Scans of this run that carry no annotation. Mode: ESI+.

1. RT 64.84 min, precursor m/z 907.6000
647.4733|100  562.5049|36  890.7675|24  561.5419|24  282.9360|19  625.6491|14  649.5966|12  889.7812|11  286.9424|10  848.6365|10

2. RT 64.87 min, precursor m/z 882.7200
865.7286|100  622.5492|60  184.0594|47  623.4747|42  535.4940|28  282.9773|24  864.7122|23  601.6127|21  823.7090|19  537.5176|18

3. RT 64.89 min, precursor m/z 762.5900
184.0143|100  577.5321|56  185.0206|25  186.0197|10  621.5747|7

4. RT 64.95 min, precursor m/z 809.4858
435.4113|100  538.5026|62  183.9866|59  749.4816|58  537.4745|56  750.5239|49  417.4145|41  550.4827|31  792.4974|29  535.4774|27

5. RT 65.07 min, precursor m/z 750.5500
364.2291|100  390.2500|73  387.2622|46  732.5395|33  392.2689|22  361.2436|17  609.5103|13  359.2349|6  365.2257|6  184.0008|4

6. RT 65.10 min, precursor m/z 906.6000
561.4817|100  847.7073|76  889.8297|58  646.5400|30  821.5864|29  605.5416|20  888.8994|19  607.5533|17  633.6443|14  623.6625|14

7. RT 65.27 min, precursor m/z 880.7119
621.4744|100  821.7154|92  579.6122|71  535.4453|59  184.0378|51  607.5921|44  286.9919|33  863.6832|32  793.4880|32  283.0708|27

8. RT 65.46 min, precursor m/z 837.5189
463.4474|100  652.5514|63  445.4605|51  778.6548|25  820.2482|16  339.9652|9  184.0016|9  777.5654|8  565.6061|8  651.5787|7

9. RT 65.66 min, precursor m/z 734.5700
183.9897|100  717.6120|11  701.5652|11  463.2754|7  716.5785|4

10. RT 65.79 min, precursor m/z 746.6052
184.0003|100  605.5432|81  703.4538|11  606.2822|4

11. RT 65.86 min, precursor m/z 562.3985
544.4955|100  545.5105|68  475.0861|25  280.2537|23  503.4006|21  279.2113|20  325.3415|19  255.2370|19  526.4883|18  122.0868|13

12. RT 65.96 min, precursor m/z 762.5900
184.0062|100  577.5280|56  184.9925|21  186.0730|9  621.6946|6  762.5948|5

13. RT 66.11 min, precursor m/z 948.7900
931.7916|100  601.5142|42  649.5029|31  651.5355|24  603.5126|8  602.5428|5  913.7761|4

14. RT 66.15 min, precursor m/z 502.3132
485.3358|100  415.1909|29  361.2667|26  484.4095|6  264.2209|6

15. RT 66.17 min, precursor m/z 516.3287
499.3348|100  460.2342|73  415.2762|43  498.4042|37  355.2363|23  497.4250|18  457.3857|18  459.3338|16  417.2880|13  481.3875|10

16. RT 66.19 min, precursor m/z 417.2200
119.0450|100  120.0322|74  297.0876|28  121.0190|20  296.1047|20  279.0948|9  399.2793|8  127.0335|7  295.0674|5  278.1547|5

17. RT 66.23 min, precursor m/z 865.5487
491.4788|100  473.4954|56  848.3890|12  339.9430|11

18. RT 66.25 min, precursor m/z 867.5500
493.5277|100  491.4964|77  475.5132|55  492.5053|50  473.5150|49  782.5875|43  474.5013|30  850.6154|27  808.6600|13  339.9607|12

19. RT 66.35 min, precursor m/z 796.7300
523.5150|100  551.5410|96  525.5325|72  524.5208|66  550.5474|62  522.5173|58  779.7101|29  496.4888|28  497.4842|25  579.5781|21

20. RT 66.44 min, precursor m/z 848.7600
577.5336|100  831.7480|95  549.5044|80  575.5065|73  576.5167|64  551.5113|61  550.5175|52  548.5003|43  603.5604|41  574.5125|34

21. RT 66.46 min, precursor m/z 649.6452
393.3608|100  375.3548|89  337.2986|72  297.2979|66  239.1420|51  211.2109|46  197.1899|44  631.5889|43  183.0961|41  225.1799|41

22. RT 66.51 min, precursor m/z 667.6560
649.6615|100  543.5152|57  659.1566|35  611.3718|34  650.6371|31  544.5900|28  283.2621|26  309.3081|22  311.3298|17  310.1831|16

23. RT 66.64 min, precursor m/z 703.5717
183.9966|100  685.5695|18  364.2164|11  365.2089|10

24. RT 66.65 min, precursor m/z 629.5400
341.2633|100  342.2652|37  343.2579|25  345.2342|22  271.1874|9  289.2063|5  267.2263|5

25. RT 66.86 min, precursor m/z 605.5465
265.2162|100  267.2168|36  321.2465|24  531.5318|19  247.1875|19  266.2195|13  341.2845|10  249.2608|8  549.4929|6  149.0475|6

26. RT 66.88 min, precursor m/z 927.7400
927.7471|100  599.5080|27  671.4964|22  645.4965|22  351.1727|4  910.7812|4  577.5207|3  623.5886|1

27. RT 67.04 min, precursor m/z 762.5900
183.9987|100  577.5175|46  184.9958|24  186.0000|11  378.3292|5  621.5035|4

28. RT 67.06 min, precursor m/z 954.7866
954.7848|100  672.5339|25  609.5004|19  626.5222|16  937.8887|15  625.5444|13  697.5238|10  671.5880|8  673.5369|7  351.2381|3

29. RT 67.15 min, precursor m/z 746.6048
184.0100|100  605.5484|93  703.4897|13

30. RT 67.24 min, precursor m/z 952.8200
935.8267|100  653.5656|34  652.5681|25  605.5550|21  604.5571|21  603.5442|9  651.5445|7  917.7753|5

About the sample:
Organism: Homo sapiens
Acquired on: LTQ Orbitrap Velos
Preparation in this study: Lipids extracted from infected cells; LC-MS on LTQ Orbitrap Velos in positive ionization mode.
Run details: material: cells; strain: 2B4; method: lipidomics, positive ionization, LTQ Orbitrap Velos; treatment: icSARS-CoV delta ORF6 mutant infection; dose: MOI 5; time: 0 h post-infection
Title: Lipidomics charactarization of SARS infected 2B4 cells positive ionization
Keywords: proteomics
